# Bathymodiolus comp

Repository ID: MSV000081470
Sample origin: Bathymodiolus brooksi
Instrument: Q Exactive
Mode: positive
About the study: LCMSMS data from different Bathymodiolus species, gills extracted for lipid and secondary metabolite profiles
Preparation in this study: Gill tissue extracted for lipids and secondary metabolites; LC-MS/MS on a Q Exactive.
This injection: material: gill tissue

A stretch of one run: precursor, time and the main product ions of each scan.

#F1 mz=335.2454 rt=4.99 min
m/e	Abund [%]
98.985	30
109.029	7
173.022	11
238.217	54
241.918	7
261.038	11
262.875	12
274.193	100
275.196	7
289.131	6
303.142	8
306.863	15
307.143	5
324.837	8

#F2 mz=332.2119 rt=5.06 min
m/e	Abund [%]
98.985	38
176.989	4
210.056	12
228.067	9
260.875	7
261.857	2
268.263	12
269.267	28
270.270	100
271.273	10
286.855	3
303.867	3
304.865	8
332.212	99

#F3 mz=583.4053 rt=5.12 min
m/e	Abund [%]
59.050	13
99.044	2
101.060	100
124.002	2

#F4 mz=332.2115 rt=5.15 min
m/e	Abund [%]
98.985	39
100.989	2
176.989	4
210.057	10
228.067	7
259.878	2
260.875	7
268.263	12
269.267	27
270.270	100
271.273	9
303.869	2
304.865	7
332.212	98

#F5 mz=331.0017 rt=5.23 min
m/e	Abund [%]
98.985	21
268.263	14
269.267	100
270.270	10

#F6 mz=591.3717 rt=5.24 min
m/e	Abund [%]
89.060	3
171.136	2
243.981	2
591.374	100

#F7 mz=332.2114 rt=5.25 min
m/e	Abund [%]
98.985	35
100.989	2
176.989	3
210.056	11
228.067	7
260.875	7
268.264	11
269.267	29
270.270	100
271.273	11
286.854	2
303.867	3
304.864	7
332.212	92

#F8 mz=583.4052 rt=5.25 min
m/e	Abund [%]
59.050	16
99.045	5
101.060	100
254.035	4
277.313	4
323.311	4
372.836	4
512.485	5
549.065	4

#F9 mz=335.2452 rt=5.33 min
m/e	Abund [%]
98.985	26
109.029	7
173.021	12
238.217	56
239.221	5
241.918	9
262.874	18
274.193	100
275.198	7
289.131	9
303.142	8
306.863	19
307.143	3
324.836	7

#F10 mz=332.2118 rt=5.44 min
m/e	Abund [%]
98.985	34
176.989	3
210.056	11
228.067	7
259.877	2
260.875	7
268.263	11
269.267	29
270.270	100
271.273	10
286.855	3
303.868	2
304.864	8
332.212	88

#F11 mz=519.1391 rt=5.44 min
m/e	Abund [%]
73.047	5
91.058	26
149.044	6
167.056	50
223.062	4
239.094	6
281.050	11
299.061	100
300.061	11
344.976	31
359.029	13
362.982	5
371.240	4
447.292	6

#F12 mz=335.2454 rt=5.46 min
m/e	Abund [%]
98.985	31
109.029	6
173.021	13
238.216	63
239.221	6
241.918	9
249.102	4
262.874	16
274.193	100
289.132	9
303.141	12
306.863	18
307.144	9
324.836	7
